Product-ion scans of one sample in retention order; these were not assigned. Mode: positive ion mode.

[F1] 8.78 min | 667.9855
#Peak m/z	RA
666.389	36
665.437	86
631.161	44
563.387	67
524.479	76
523.467	56
505.342	87
447.297	71
389.260	39
371.246	50
365.140	61
351.125	64
337.110	100
325.202	36
233.175	78
186.125	44
175.133	98
117.093	75
115.078	42

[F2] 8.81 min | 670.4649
#Peak m/z	RA
670.464	100
667.522	1
667.448	1
632.175	2
631.177	3
621.428	1
603.424	1
563.388	3
505.339	3
448.309	1
447.296	4
390.255	1
389.254	2
365.137	2
337.112	2
313.201	1
233.177	2
186.125	1
175.133	2
157.104	2
117.091	2
115.080	1

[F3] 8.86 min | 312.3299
#Peak m/z	RA
312.330	100
310.316	4
150.065	2
149.061	55
105.035	24
88.077	12

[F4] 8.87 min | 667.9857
#Peak m/z	RA
665.507	46
665.425	29
650.624	35
632.176	54
631.168	58
622.036	32
621.441	41
524.470	34
523.478	100
447.301	42
389.258	47
365.140	40
351.125	30
337.108	49
255.161	30
233.182	39
175.139	30
117.092	100

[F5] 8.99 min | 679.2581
#Peak m/z	RA
366.143	23
365.139	100
338.111	10
337.108	48

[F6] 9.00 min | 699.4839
#Peak m/z	RA
699.487	100
679.468	1
622.419	1
621.418	2
563.399	2
505.337	3
448.302	1
447.299	2
389.255	3
371.248	1
331.210	1
313.199	1
291.225	1
233.179	2
186.125	2
185.076	1
184.075	19
176.136	1
175.134	3
157.105	1
117.091	4
99.080	1

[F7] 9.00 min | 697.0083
#Peak m/z	RA
695.493	51
694.464	54
693.459	74
679.475	66
621.423	58
563.379	83
505.342	84
447.296	33
390.258	32
389.256	83
371.241	36
331.214	43
313.202	32
233.174	75
186.128	51
175.134	78
157.122	47
157.105	68
117.091	100
115.077	34
99.081	65
87.045	29

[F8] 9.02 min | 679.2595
#Peak m/z	RA
366.142	23
365.139	100
338.110	11
337.107	53

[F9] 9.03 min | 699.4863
#Peak m/z	RA
699.484	100
697.523	1
680.463	1
679.467	2
622.441	1
621.424	3
563.382	3
505.337	3
447.302	4
389.253	4
371.246	1
331.211	1
313.197	1
255.159	1
233.180	2
215.147	1
186.125	1
184.075	14
175.133	3
157.105	3
117.092	5
115.075	1

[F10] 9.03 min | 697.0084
#Peak m/z	RA
695.468	38
694.465	83
693.460	100
679.466	17
621.428	15
564.386	15
563.387	18
506.352	17
505.340	33
447.299	35
438.229	8
389.258	18
331.214	18
313.199	12
291.220	9
233.177	17
215.147	8
211.097	9
186.122	11
175.134	18
157.123	9
117.092	31

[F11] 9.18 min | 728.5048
#Peak m/z	RA
728.509	100
726.507	2
726.175	5
725.843	8
725.509	8
724.967	2
679.473	2
621.423	3
564.383	2
563.382	2
505.340	2
447.298	5
389.256	5
371.244	1
337.109	2
331.211	2
313.201	1
186.126	4
184.076	2
175.136	3
117.090	3
99.081	2

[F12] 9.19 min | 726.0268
#Peak m/z	RA
724.474	41
724.407	27
723.399	67
679.475	42
621.424	39
563.385	56
505.342	85
467.311	29
447.296	73
389.256	79
387.240	22
332.220	21
331.206	25
313.203	31
255.165	22
244.167	22
233.177	53
186.125	65
175.134	100
157.106	46
117.092	84
99.086	22

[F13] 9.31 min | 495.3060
#Peak m/z	RA
495.306	100
149.063	2

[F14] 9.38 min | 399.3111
#Peak m/z	RA
399.311	100
133.977	6
115.965	11

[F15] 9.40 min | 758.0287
#Peak m/z	RA
758.028	100
756.524	4
737.509	2
679.465	4
621.419	3
564.387	2
563.379	4
506.339	2
505.341	4
447.299	6
445.239	2
389.251	4
337.109	2
331.212	3
313.199	2
233.174	3
186.125	3
184.075	3
175.134	4
157.105	2
117.091	6
99.081	2

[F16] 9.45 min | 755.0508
#Peak m/z	RA
680.470	25
679.472	50
621.421	85
563.381	98
561.355	24
505.339	90
448.299	39
447.295	82
445.235	29
389.255	100
387.238	24
331.208	40
313.201	58
233.177	50
215.147	42
186.124	48
175.135	83
157.122	40
157.104	41
117.092	86
115.075	45
99.080	38

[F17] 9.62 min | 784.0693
#Peak m/z	RA
737.504	44
679.467	45
621.423	56
564.382	23
563.380	58
561.358	22
506.339	25
505.336	75
448.300	25
447.297	100
389.255	56
331.211	22
313.201	29
233.178	33
215.149	29
206.140	22
186.124	53
184.074	28
175.132	46
157.124	28
157.104	44
117.092	76

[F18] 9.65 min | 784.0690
#Peak m/z	RA
738.517	24
737.509	41
679.462	68
622.428	28
621.422	62
564.380	32
563.384	54
561.366	22
506.342	31
505.338	85
447.296	100
389.253	65
331.214	35
313.202	30
233.175	38
186.125	33
184.074	29
175.135	69
157.121	49
117.092	73
115.076	49
99.081	31

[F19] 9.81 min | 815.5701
#Peak m/z	RA
815.570	100
795.542	2
738.519	1
737.512	4
680.465	2
679.462	4
622.426	2
621.420	5
563.379	4
505.336	5
448.300	2
447.296	4
389.256	4
337.107	2
331.206	2
313.201	1
233.176	1
186.125	3
175.134	4
157.123	3
157.105	3
117.092	3

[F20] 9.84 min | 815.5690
#Peak m/z	RA
815.570	100
795.548	2
737.507	4
679.464	4
622.429	2
621.420	4
564.378	2
563.378	5
506.347	2
505.336	4
447.294	5
389.255	5
337.105	2
331.210	3
313.199	2
233.177	3
215.150	2
186.124	4
175.133	2
157.121	2
157.108	2
117.091	3

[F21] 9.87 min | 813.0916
#Peak m/z	RA
795.542	34
737.504	49
679.476	50
622.432	28
621.419	54
563.376	100
505.336	94
503.330	25
447.295	75
445.278	37
390.261	28
389.255	74
313.198	23
273.189	30
233.177	60
215.148	22
186.127	24
175.135	70
157.123	40
157.104	43
117.093	36
99.079	22

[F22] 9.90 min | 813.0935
#Peak m/z	RA
795.546	25
738.516	19
737.506	45
679.465	29
621.419	75
619.412	17
563.380	61
505.335	60
448.295	24
447.298	46
389.246	38
371.245	25
331.208	18
233.170	21
186.125	37
175.135	53
157.103	35
117.093	100
99.080	26

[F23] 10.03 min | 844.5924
#Peak m/z	RA
844.588	100
796.554	3
795.554	4
738.521	3
737.512	5
680.467	4
679.462	5
621.431	6
564.388	2
563.381	7
505.336	7
447.294	6
389.259	5
371.235	3
273.192	3
233.172	5
186.125	7
175.135	3
157.105	5
117.091	5
99.080	4
81.031	3

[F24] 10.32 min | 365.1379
#Peak m/z	RA
365.139	100
243.097	6

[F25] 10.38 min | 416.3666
#Peak m/z	RA
416.367	21
191.108	18
177.093	7
152.078	11
151.076	100
150.067	14

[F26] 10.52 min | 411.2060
#Peak m/z	RA
409.423	49
408.422	100
393.345	11
201.005	15
195.067	16
181.056	14
177.164	18
175.109	21
171.032	19
163.152	13
163.112	12
161.134	12
161.095	15
157.015	15
156.138	29
149.094	22
143.001	25
135.117	19
123.121	14
121.103	12
107.087	11
95.085	16

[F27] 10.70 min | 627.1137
#Peak m/z	RA
625.038	16
624.037	100
623.973	5
623.036	9
563.379	6
560.017	5
542.009	10
505.334	7
447.291	6
389.253	5

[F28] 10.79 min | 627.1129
#Peak m/z	RA
625.039	14
624.035	100
623.039	9
542.011	7
479.996	5

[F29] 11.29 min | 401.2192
#Peak m/z	RA
399.309	100
354.681	5
354.180	5
353.677	16
353.182	30
352.680	57
344.658	4
278.084	5
271.105	7
264.102	21
250.066	6
248.072	17
208.040	5
191.145	8
163.078	7
147.116	5
118.967	4
117.956	4
116.972	5
115.962	6

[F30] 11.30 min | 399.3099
#Peak m/z	RA
399.310	100
397.292	6
374.960	3
354.178	5
353.680	9
353.178	8
352.682	36
344.667	5
328.035	4
325.153	4
278.078	3
264.101	9
250.066	4
248.071	7
246.093	4
191.145	5
147.117	12
133.974	8
117.961	5
116.972	5
115.965	8

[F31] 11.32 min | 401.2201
#Peak m/z	RA
399.310	62
354.182	22
353.679	57
353.183	46
352.679	100
344.666	11
329.048	7
328.037	11
291.081	8
271.110	12
266.099	13
264.103	33
263.058	7
250.064	10
248.074	26
246.091	11
210.038	9
191.142	25
149.060	12
147.117	27
133.977	7
116.970	6

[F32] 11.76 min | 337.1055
#Peak m/z	RA
337.105	100
335.182	16
189.008	6
131.000	5

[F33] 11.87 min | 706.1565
#Peak m/z	RA
706.156	56
679.466	4
621.425	5
563.380	5
505.334	5
467.815	5
467.311	6
447.291	4
409.269	6
380.243	6
366.140	25
365.135	100
313.195	5

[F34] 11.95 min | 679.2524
#Peak m/z	RA
366.140	24
365.136	100
338.108	10
337.105	51

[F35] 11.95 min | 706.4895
#Peak m/z	RA
706.488	63
679.461	5
621.417	6
563.372	6
554.373	5
525.356	6
505.340	5
496.830	5
467.313	8
438.291	8
389.245	5
367.143	4
366.140	24
365.137	100
157.103	6

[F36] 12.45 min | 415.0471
#Peak m/z	RA
284.026	5
283.026	26
265.016	7
239.000	18
230.993	6
220.991	5
212.985	11
195.011	10
177.000	6
168.994	4
150.985	10
150.062	12
149.059	100
106.036	6
105.034	41

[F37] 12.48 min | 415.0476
#Peak m/z	RA
283.027	23
265.015	9
238.999	21
230.994	5
215.023	6
212.984	10
195.009	11
177.000	4
168.994	7
150.983	13
150.065	10
149.059	100
106.037	6
105.033	37

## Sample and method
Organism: Homo sapiens
MS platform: maXis
Preparation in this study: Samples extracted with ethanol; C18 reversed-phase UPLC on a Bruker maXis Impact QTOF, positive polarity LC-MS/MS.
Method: C18 RP-UPLC maXis Impact positive mode
Clinical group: healthy late preterm infant
Material: feces
Tags: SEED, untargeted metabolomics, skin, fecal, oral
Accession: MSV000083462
